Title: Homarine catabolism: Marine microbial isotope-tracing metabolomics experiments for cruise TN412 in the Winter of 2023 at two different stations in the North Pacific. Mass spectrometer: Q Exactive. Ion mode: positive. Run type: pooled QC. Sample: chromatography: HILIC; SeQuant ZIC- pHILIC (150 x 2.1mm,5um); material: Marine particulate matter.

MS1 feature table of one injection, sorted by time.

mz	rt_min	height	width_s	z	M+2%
296.171	1.92	3.5e4	10	-	-
68.050	1.92	3.1e4	17	-	-
97.040	1.92	2.6e4	7	-	-
118.123	1.92	2.4e4	11	-	-
482.260	1.93	1.2e5	12	-	-
194.989	1.93	6.8e4	6	-	-
454.229	1.93	4.7e4	13	-	-
154.086	1.93	4.2e4	10	-	-
268.176	1.93	4.1e4	8	-	-
215.088	1.93	3.4e4	10	-	-
380.159	1.93	2.8e4	7	-	-
211.108	1.93	2.6e4	6	-	-
401.944	1.95	9.8e4	6	-	-
358.885	1.95	7.8e4	6	-	-
143.107	1.95	5.3e4	9	-	-
223.118	1.95	3.6e4	10	-	-
93.070	1.96	2.1e5	394	-	-
444.970	1.96	1.9e5	6	-	-
442.970	1.96	1.8e5	8	-	-
106.905	1.96	1.7e5	6	-	-
108.905	1.96	1.5e5	6	-	-
403.943	1.96	9.1e4	6	-	-
167.107	1.96	7.9e4	18	-	-
192.989	1.96	6.2e4	6	-	-
271.238	1.96	5.9e4	18	-	-
116.071	1.96	5.6e4	12	-	-
209.139	1.96	5.4e4	7	-	-
323.866	1.96	4.7e4	5	-	-
284.295	1.96	4.0e4	38	-	-
378.213	1.96	3.7e4	17	-	-
96.045	1.96	3.1e4	18	-	-
279.890	1.96	3.1e4	5	-	-
285.182	1.96	2.8e4	7	-	-
276.182	1.96	2.5e4	18	-	-
356.885	1.98	9.4e4	6	-	-
343.296	1.98	8.4e4	29	-	-
300.181	1.98	5.4e4	12	-	-
348.166	1.98	5.1e4	14	-	-
170.118	1.98	3.4e4	10	-	-
384.359	1.98	3.2e4	37	-	-
415.212	1.98	2.6e4	6	-	-
180.102	1.99	1.1e5	10	-	-
245.186	1.99	7.5e4	18	-	-
248.186	1.99	5.6e4	15	-	-
185.118	1.99	5.0e4	11	-	-
251.131	1.99	4.6e4	7	-	-
260.186	1.99	4.1e4	12	-	-
396.802	1.99	3.9e4	17	-	-
163.148	1.99	3.7e4	7	-	-
279.171	1.99	3.4e4	13	-	-
103.087	1.99	3.3e4	13	-	-
141.051	1.99	3.0e4	8	-	-
284.207	2.01	1.0e5	8	-	-
208.170	2.01	6.6e4	9	-	-
266.173	2.01	3.5e4	6	-	-
440.213	2.01	2.7e4	9	-	-
376.197	2.02	1.6e5	12	1	-
304.248	2.02	1.0e5	17	-	-
180.175	2.02	1.0e5	8	-	-
302.244	2.02	4.9e4	5	-	-
181.159	2.02	4.6e4	7	-	-
121.101	2.02	4.1e4	6	-	-
178.087	2.02	4.0e4	7	-	-
109.065	2.02	3.2e4	15	-	-
316.175	2.02	2.9e4	6	-	-
366.227	2.02	2.7e4	6	-	-
95.019	2.02	2.4e4	24	-	-
246.207	2.04	2.3e5	14	-	-
313.143	2.04	4.4e4	13	-	-
73.077	2.04	2.7e4	13	-	-
227.164	2.04	2.6e4	7	-	-
453.344	2.06	1.7e5	22	1	-
566.428	2.06	7.0e4	26	-	-
117.103	2.06	6.9e4	14	-	-
112.421	2.06	5.2e4	9	-	-
262.165	2.06	5.0e4	15	-	-
174.149	2.06	4.8e4	12	-	-
185.092	2.06	3.8e4	6	-	-
125.096	2.06	3.7e4	18	-	-
112.200	2.06	3.3e4	106	-	-
123.081	2.06	3.1e4	11	-	-
157.084	2.07	3.7e4	5	-	-
66.035	2.07	3.3e4	62	-	-
244.264	2.07	3.1e4	27	-	-
117.091	2.09	1.7e5	6	-	-
334.186	2.09	1.0e5	10	-	-
274.165	2.09	5.2e4	7	-	-
112.025	2.09	3.5e4	114	-	-
93.041	2.10	7.4e4	17	-	-
207.105	2.10	5.9e4	4	-	-
271.118	2.10	5.3e4	8	-	-
160.134	2.10	5.0e4	5	-	-
157.097	2.10	3.9e4	6	-	-
187.133	2.10	3.2e4	13	-	-
266.160	2.12	1.7e5	8	-	-
151.087	2.12	6.6e4	8	-	-
348.202	2.12	5.1e4	22	-	-
176.128	2.12	4.7e4	10	-	-
442.229	2.12	3.5e4	9	-	-
152.048	2.12	3.2e4	10	-	-
160.097	2.12	3.2e4	9	-	-
142.123	2.12	3.2e4	47	-	-
159.149	2.12	3.0e4	4	-	-
346.186	2.12	2.9e4	12	-	-
151.097	2.13	2.2e5	7	-	-
130.087	2.13	2.0e5	7	-	-
340.259	2.13	1.9e5	16	1	-
174.113	2.13	1.5e5	7	-	-
124.076	2.13	7.4e4	11	-	-
364.197	2.13	5.3e4	7	-	-
310.061	2.13	3.7e4	16	-	-
596.292	2.13	3.2e4	13	-	-
372.275	2.13	3.2e4	9	-	-
394.260	2.13	2.9e4	14	-	-
247.118	2.13	2.5e4	6	-	-
97.077	2.15	1.4e5	6	-	-
107.071	2.15	7.0e4	8	-	-
310.186	2.15	5.7e4	10	-	-
112.175	2.15	4.6e4	24	-	-
233.079	2.15	4.3e4	6	-	-
344.207	2.16	6.0e4	18	-	-
112.050	2.16	3.6e4	12	-	-
89.072	2.16	3.3e4	30	-	-
385.318	2.16	3.2e4	15	-	-
326.900	2.16	3.2e4	13	-	-
282.840	2.16	3.0e4	9	-	-
404.192	2.16	2.9e4	15	-	-
119.086	2.16	2.5e4	9	-	-
138.092	2.18	2.0e5	8	-	-
282.155	2.18	5.3e4	10	-	-
219.057	2.18	5.2e4	5	-	-
346.223	2.18	4.0e4	13	-	-
212.033	2.18	3.7e4	53	-	-
97.992	2.18	2.8e4	8	-	-
231.171	2.19	9.6e4	11	-	-
328.197	2.19	5.3e4	9	-	-
64.017	2.19	4.5e4	29	-	-
123.117	2.19	3.9e4	16	-	-
290.160	2.19	3.8e4	21	-	-
149.117	2.19	3.7e4	103	-	-
69.046	2.19	2.9e4	5	-	-
230.175	2.21	1.9e5	6	1	-
275.233	2.21	1.6e5	6	-	-
300.166	2.21	9.2e4	7	-	-
204.187	2.21	7.9e4	6	-	-
394.171	2.21	6.9e4	14	-	-
129.103	2.21	5.3e4	5	-	-
474.202	2.21	4.8e4	4	-	-
181.026	2.21	4.8e4	5	-	-
184.170	2.21	3.2e4	11	-	-
202.108	2.21	2.8e4	11	-	-
114.128	2.21	2.4e4	7	-	-
81.045	2.22	1.1e5	142	-	-
110.097	2.22	8.3e4	280	-	-
366.213	2.22	6.8e4	18	-	-
228.171	2.22	6.0e4	9	-	-
84.081	2.22	4.7e4	13	-	-
343.198	2.22	4.0e4	5	-	-
221.170	2.22	3.5e4	5	-	-
228.007	2.22	3.3e4	5	-	-
333.206	2.22	2.8e4	6	-	-
422.203	2.24	1.3e5	10	-	-
323.090	2.24	1.2e5	9	-	-
218.139	2.24	3.5e4	5	-	-
85.077	2.24	3.0e4	10	-	-
285.134	2.25	8.5e4	11	-	-
165.076	2.25	4.7e4	11	-	-
112.421	2.25	4.5e4	7	-	-
342.213	2.25	3.5e4	5	-	-
289.128	2.27	2.4e5	5	-	-
307.117	2.27	8.6e4	5	-	-
116.017	2.27	8.4e4	6	-	-
306.264	2.27	7.0e4	6	-	-
407.312	2.27	6.7e4	5	-	-
386.203	2.27	5.9e4	5	-	-
137.071	2.27	5.2e4	5	-	-
313.996	2.27	5.1e4	17	-	-
298.140	2.27	5.0e4	4	-	-
316.176	2.27	4.7e4	8	-	-
222.134	2.27	4.2e4	5	-	-
112.051	2.27	3.6e4	16	-	-
225.124	2.27	3.2e4	7	-	-
142.123	2.27	3.1e4	28	-	-
362.181	2.27	3.0e4	10	-	-
312.229	2.27	2.9e4	4	-	-
109.076	2.27	2.9e4	58	-	-
216.160	2.28	2.3e5	5	-	-
132.102	2.28	2.2e5	5	-	-
450.286	2.28	1.7e5	6	-	-
320.171	2.28	1.4e5	5	-	-
324.166	2.28	1.2e5	5	-	-
342.176	2.28	1.2e5	4	-	-
275.113	2.28	1.2e5	4	-	-
288.144	2.28	1.1e5	7	-	-
384.223	2.28	9.1e4	4	-	-
244.155	2.28	8.6e4	3	-	-
351.217	2.28	8.4e4	9	-	-
222.124	2.28	7.7e4	5	-	-
368.243	2.28	7.4e4	6	-	-
144.102	2.28	7.2e4	7	-	-
